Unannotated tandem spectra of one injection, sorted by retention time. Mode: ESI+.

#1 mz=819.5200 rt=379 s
174.0117 ... 283; 180.8975 ... 324; 213.0907 ... 703; 231.1020 ... 749
241.0867 ... 1283; 244.0641 ... 363; 259.0963 ... 2885; 277.1079 ... 1188
287.0915 ... 1467; 305.1010 ... 2226; 323.1115 ... 1797; 759.5024 ... 701
819.5197 ... 9999

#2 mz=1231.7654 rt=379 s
80.9005 ... 482; 133.8701 ... 530; 169.0573 ... 475; 203.1434 ... 803
219.1749 ... 9999; 288.7679 ... 487; 334.9971 ... 497; 369.2084 ... 643
413.2327 ... 619; 427.2430 ... 657; 458.2903 ... 522; 829.5267 ... 560
832.6019 ... 629; 1063.2782 ... 626; 1129.6989 ... 1042; 1157.6946 ... 4406
1158.7128 ... 732; 1197.0386 ... 535; 1212.1855 ... 606; 1231.7540 ... 948

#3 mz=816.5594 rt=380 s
76.9920 ... 246; 192.1999 ... 209; 207.9948 ... 243; 270.1482 ... 435
283.1192 ... 337; 288.1594 ... 299; 290.1771 ... 274; 293.1721 ... 507
298.1433 ... 291; 316.1543 ... 929; 332.0085 ... 288; 362.1595 ... 1095
447.0096 ... 239; 644.4099 ... 963; 756.5392 ... 1173; 816.5616 ... 9999

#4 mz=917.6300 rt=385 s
161.0608 ... 567; 220.9543 ... 570; 230.2352 ... 642; 231.1032 ... 579
241.0859 ... 608; 245.0815 ... 1224; 259.0974 ... 1296; 261.1141 ... 763
269.0810 ... 729; 287.0914 ... 2315; 305.1022 ... 2668; 333.0972 ... 2066
351.1075 ... 2175; 447.6639 ... 583; 917.6281 ... 9999

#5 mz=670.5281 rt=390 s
82.0042 ... 443; 141.9792 ... 544; 161.0601 ... 641; 163.0756 ... 3874
181.0498 ... 7714; 181.0859 ... 1832; 191.0705 ... 817; 207.0653 ... 2224
209.0817 ... 3635; 235.0610 ... 3017; 253.0707 ... 9999; 309.1333 ... 4096
327.1445 ... 756

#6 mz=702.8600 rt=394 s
90.9768 ... 3740; 147.8941 ... 272; 158.9644 ... 5151; 163.1951 ... 331
226.9519 ... 9999; 294.9371 ... 369; 362.9279 ... 2110; 430.9145 ... 414

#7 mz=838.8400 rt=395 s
90.9769 ... 2185; 111.8937 ... 231; 158.9643 ... 4267; 226.9519 ... 9999
229.1801 ... 296; 347.1662 ... 304; 362.9281 ... 2099; 430.9154 ... 1876
689.4543 ... 247; 801.6728 ... 296

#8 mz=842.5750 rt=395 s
78.8774 ... 170; 183.9893 ... 204; 184.9521 ... 211; 254.1542 ... 1559
272.1645 ... 380; 273.1494 ... 445; 282.1494 ... 1046; 300.1584 ... 1888
318.1709 ... 1215; 328.1552 ... 856; 346.1655 ... 1671; 364.1778 ... 772
498.2846 ... 296; 586.4717 ... 275; 610.4045 ... 345; 670.4283 ... 318
782.5497 ... 1484; 842.5768 ... 9999

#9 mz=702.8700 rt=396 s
90.9767 ... 3325; 158.9643 ... 4494; 210.2008 ... 204; 226.9519 ... 9999
236.9620 ... 222; 248.2547 ... 208; 294.9390 ... 339; 362.9273 ... 2093
405.0674 ... 207; 411.1101 ... 290; 430.9080 ... 200

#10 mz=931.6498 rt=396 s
110.0943 ... 479; 134.1155 ... 499; 200.9135 ... 473; 231.1012 ... 1810
259.0960 ... 1006; 305.1030 ... 720; 323.1121 ... 962; 393.2764 ... 470
871.6207 ... 643; 931.6495 ... 9999

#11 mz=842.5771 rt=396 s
134.9871 ... 262; 217.0870 ... 211; 254.1541 ... 986; 256.1713 ... 249
272.1644 ... 862; 282.1491 ... 1225; 300.1598 ... 1424; 318.1713 ... 484
328.1556 ... 438; 346.1670 ... 1272; 364.1788 ... 356; 370.7103 ... 215
498.2859 ... 288; 610.4069 ... 274; 749.1201 ... 247; 782.5576 ... 878
842.5769 ... 9999

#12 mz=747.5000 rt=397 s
133.1014 ... 467; 159.0810 ... 447; 161.0966 ... 584; 177.0913 ... 485
187.0759 ... 473; 189.0912 ... 601; 205.0863 ... 3293; 223.0970 ... 753
233.0817 ... 1176; 251.0916 ... 9999; 269.1023 ... 1592; 687.4798 ... 233
747.5032 ... 6869

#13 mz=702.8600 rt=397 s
75.9829 ... 256; 90.9767 ... 3396; 158.9644 ... 4807; 198.9961 ... 264
206.0244 ... 277; 226.9520 ... 9999; 320.8878 ... 275; 362.9258 ... 2066
436.2329 ... 321

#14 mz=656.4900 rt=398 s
225.0765 ... 124; 258.1110 ... 251; 276.1215 ... 109; 302.1005 ... 302
305.1721 ... 122; 320.1095 ... 652; 336.2966 ... 66; 370.2364 ... 340
382.7293 ... 70; 388.2458 ... 452; 389.2693 ... 109; 414.2340 ... 83
417.3012 ... 91; 432.2364 ... 1911; 449.7525 ... 78; 500.3672 ... 125
544.3619 ... 3225; 656.4873 ... 9999

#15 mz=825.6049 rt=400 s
183.9869 ... 604; 194.1166 ... 700; 253.7620 ... 443; 276.1196 ... 839
303.2081 ... 4877; 308.7198 ... 564; 317.1883 ... 559; 317.2240 ... 3195
343.2018 ... 691; 345.2184 ... 9813; 388.2461 ... 9999; 389.2070 ... 1092
442.0107 ... 568; 477.3199 ... 3249; 498.1733 ... 527; 825.6022 ... 7538

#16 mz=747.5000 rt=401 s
161.0965 ... 438; 189.0907 ... 590; 205.0859 ... 3862; 233.0808 ... 3222
251.0919 ... 9999; 269.1023 ... 807; 525.2216 ... 456; 687.4859 ... 1715
747.4968 ... 9257

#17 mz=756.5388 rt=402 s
145.0651 ... 61; 173.0602 ... 331; 183.0661 ... 86; 187.0755 ... 152
200.1440 ... 62; 201.1272 ... 374; 218.1542 ... 90; 219.1382 ... 55
228.1384 ... 726; 229.1224 ... 279; 230.1550 ... 160; 246.1491 ... 748
256.1331 ... 1302; 258.1485 ... 80; 274.1442 ... 1132; 284.1288 ... 269
292.1557 ... 372; 302.1385 ... 477; 317.1727 ... 242; 320.1495 ... 1780
360.1424 ... 511; 472.2671 ... 826; 501.3209 ... 366; 532.2902 ... 166
584.3939 ... 1001; 644.4136 ... 430; 696.5176 ... 1240; 756.5397 ... 9999

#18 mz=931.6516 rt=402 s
76.9971 ... 219; 95.0209 ... 223; 160.9397 ... 216; 185.0967 ... 271
213.0917 ... 1516; 215.1082 ... 279; 231.1022 ... 1847; 233.0829 ... 199
233.1175 ... 249; 240.1172 ... 202; 241.0858 ... 1693; 243.1019 ... 259
249.1125 ... 254; 259.0967 ... 5004; 261.1133 ... 837; 277.1072 ... 1543
287.0910 ... 2102; 295.1176 ... 395; 305.1021 ... 3347; 323.1126 ... 4641
429.0217 ... 261; 475.2323 ... 273; 501.3212 ... 313; 587.3610 ... 288
594.5098 ... 234; 699.4850 ... 449; 759.5072 ... 945; 871.6245 ... 1669
881.1817 ... 265; 903.8582 ... 202; 931.6508 ... 9999

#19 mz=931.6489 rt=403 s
185.0966 ... 334; 197.0962 ... 201; 199.0769 ... 243; 201.0906 ... 201
213.0912 ... 2013; 215.1076 ... 889; 231.1024 ... 2002; 233.1185 ... 363
241.0863 ... 1634; 243.1020 ... 260; 249.1126 ... 259; 259.0967 ... 4887
261.1133 ... 712; 277.1073 ... 2263; 287.0909 ... 2170; 305.1016 ... 2932
323.1128 ... 4406; 333.0286 ... 206; 447.3478 ... 198; 501.3195 ... 184
587.3602 ... 326; 691.1037 ... 220; 719.4138 ... 198; 759.5035 ... 385
780.7297 ... 201; 819.5214 ... 246; 871.6269 ... 759; 931.6500 ... 9999

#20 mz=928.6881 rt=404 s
118.8906 ... 245; 163.8834 ... 230; 242.1538 ... 275; 270.1490 ... 525
272.1644 ... 247; 276.3240 ... 241; 288.1598 ... 1059; 298.1443 ... 444
316.1539 ... 1016; 327.8318 ... 212; 344.1479 ... 256; 362.1603 ... 1012
472.5433 ... 251; 532.2902 ... 406; 552.3591 ... 313; 644.4127 ... 453
756.5278 ... 933; 816.5538 ... 275; 868.6648 ... 1136; 928.6902 ... 9999

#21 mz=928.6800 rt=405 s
242.1538 ... 551; 244.1699 ... 532; 270.1497 ... 745; 272.1646 ... 459
288.1600 ... 666; 290.1753 ... 427; 298.1426 ... 1409; 316.1555 ... 525
323.1128 ... 411; 362.1589 ... 1266; 452.9646 ... 344; 644.4142 ... 740
756.5381 ... 1151; 868.6579 ... 620; 928.6868 ... 9999

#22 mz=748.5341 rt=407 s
146.9193 ... 636; 179.9831 ... 574; 182.0812 ... 2408; 200.0913 ... 874
228.0875 ... 2444; 300.2980 ... 914; 330.1531 ... 749; 439.4495 ... 695
554.4102 ... 829; 583.0969 ... 629; 609.5953 ... 663; 688.5189 ... 4360
716.6750 ... 763; 748.5332 ... 9999

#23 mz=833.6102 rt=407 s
115.1335 ... 384; 150.0847 ... 388; 175.0770 ... 487; 221.0818 ... 4140
249.0756 ... 3574; 267.0873 ... 3098; 285.0982 ... 628; 833.6116 ... 9999

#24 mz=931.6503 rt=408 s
101.9662 ... 227; 105.8547 ... 256; 116.0499 ... 230; 130.1116 ... 229
199.0765 ... 321; 213.0917 ... 1422; 227.9961 ... 229; 231.1021 ... 1844
233.1168 ... 270; 233.8914 ... 228; 241.0863 ... 1217; 243.1020 ... 344
249.1125 ... 294; 259.0972 ... 2483; 273.1071 ... 224; 277.1071 ... 1639
287.0923 ... 2081; 305.1023 ... 1396; 323.1130 ... 3073; 475.2311 ... 384
514.2223 ... 256; 699.4755 ... 323; 754.8860 ... 275; 871.6219 ... 1089
904.7374 ... 292; 931.6476 ... 9999

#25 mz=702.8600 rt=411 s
90.9769 ... 3271; 158.9643 ... 4445; 226.9521 ... 9999; 294.9395 ... 426
362.9274 ... 1568

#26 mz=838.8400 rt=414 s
90.9768 ... 2961; 93.9098 ... 209; 158.9644 ... 4636; 226.9520 ... 9999
294.9393 ... 302; 362.9275 ... 2435; 430.9163 ... 2274; 441.9258 ... 223

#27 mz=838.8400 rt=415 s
75.1066 ... 222; 90.9771 ... 2727; 122.8972 ... 236; 156.9277 ... 240
158.9646 ... 5742; 226.9522 ... 9999; 272.1558 ... 258; 362.9267 ... 2646
430.9150 ... 1893; 735.7935 ... 240

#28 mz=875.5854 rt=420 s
175.1470 ... 349; 213.0920 ... 831; 231.1023 ... 2527; 241.0872 ... 502
259.0965 ... 5746; 277.1065 ... 1618; 287.0912 ... 2054; 305.1017 ... 4995
323.1133 ... 4450; 496.4655 ... 460; 648.6833 ... 394; 703.4383 ... 513
815.5643 ... 1908; 875.5877 ... 9999

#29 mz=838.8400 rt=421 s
90.9767 ... 2605; 102.8496 ... 249; 158.9644 ... 4816; 226.9521 ... 9999
251.9278 ... 270; 362.9270 ... 2362; 396.1456 ... 265; 430.9154 ... 2292
498.9028 ... 255; 622.3999 ... 299; 651.0102 ... 295; 710.0596 ... 290
824.2709 ... 280

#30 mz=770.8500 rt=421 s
86.1222 ... 213; 90.9768 ... 3320; 138.1413 ... 231; 158.9646 ... 4934
194.0552 ... 242; 209.2088 ... 293; 226.9524 ... 9999; 362.9269 ... 2021
389.6890 ... 261; 430.9137 ... 1084

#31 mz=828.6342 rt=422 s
179.1052 ... 466; 207.1366 ... 656; 209.9707 ... 402; 391.2832 ... 9999
575.4313 ... 1681; 648.2028 ... 424; 828.6336 ... 7695

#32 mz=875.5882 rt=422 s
199.0753 ... 353; 213.0922 ... 1299; 215.1081 ... 266; 231.1020 ... 1011
240.7642 ... 196; 241.0864 ... 1104; 259.0967 ... 3723; 261.1118 ... 291
277.1071 ... 1284; 282.6989 ... 233; 287.0918 ... 1505; 305.1016 ... 2605
315.1577 ... 277; 323.1127 ... 3371; 501.3269 ... 299; 600.4495 ... 245
643.4210 ... 359; 815.5649 ... 1058; 875.5887 ... 9999

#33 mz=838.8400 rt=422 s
90.9769 ... 2499; 117.9655 ... 243; 158.9644 ... 5556; 226.9297 ... 412
226.9522 ... 9999; 294.9398 ... 348; 348.6661 ... 239; 362.9278 ... 2351
430.9120 ... 2057

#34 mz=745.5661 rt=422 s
95.0860 ... 134; 195.0033 ... 3257; 409.1855 ... 185; 410.9535 ... 114
521.3112 ... 1030; 633.4347 ... 2157; 745.5613 ... 9999

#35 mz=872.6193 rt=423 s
226.9516 ... 396; 242.1532 ... 407; 288.1597 ... 795; 316.1531 ... 1553
362.1613 ... 754; 445.1307 ... 404; 462.9811 ... 426; 576.4778 ... 432
588.3547 ... 849; 700.4696 ... 1401; 812.5997 ... 693; 819.3497 ... 469
872.6246 ... 9999

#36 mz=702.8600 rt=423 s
90.9768 ... 4113; 158.9646 ... 5703; 226.9521 ... 9999; 252.1552 ... 222
362.9270 ... 2129; 430.9154 ... 385; 593.9160 ... 244

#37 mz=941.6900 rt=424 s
146.1892 ... 608; 192.2356 ... 563; 282.1501 ... 583; 297.9336 ... 652
335.2186 ... 2883; 629.4731 ... 1236; 685.4633 ... 1025; 941.7020 ... 9999

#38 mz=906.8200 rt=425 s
90.9767 ... 3008; 143.9049 ... 358; 158.9644 ... 5532; 226.9522 ... 9999
308.0453 ... 325; 362.9280 ... 2439; 430.9157 ... 1422; 510.1004 ... 355
542.9679 ... 365; 777.3312 ... 359; 800.7993 ... 429

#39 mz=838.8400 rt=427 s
90.9766 ... 2566; 158.9644 ... 3625; 226.9522 ... 9999; 294.9385 ... 305
362.9269 ... 3169; 430.9124 ... 1938; 804.5243 ... 265

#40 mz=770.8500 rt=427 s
90.9768 ... 2986; 158.9644 ... 4614; 226.9521 ... 9999; 294.9399 ... 219
362.9275 ... 2575; 430.9160 ... 803

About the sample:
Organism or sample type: Bacillus subtilis
MS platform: Q Exactive
Preparation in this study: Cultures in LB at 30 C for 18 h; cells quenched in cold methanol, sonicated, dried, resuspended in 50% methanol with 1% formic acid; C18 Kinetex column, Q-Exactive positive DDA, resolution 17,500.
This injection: material: whole cells; strain: NCBI 3610; genotype: srfAA knockout; medium: LB
Dataset: Bacilus subtilis fungus interaction II
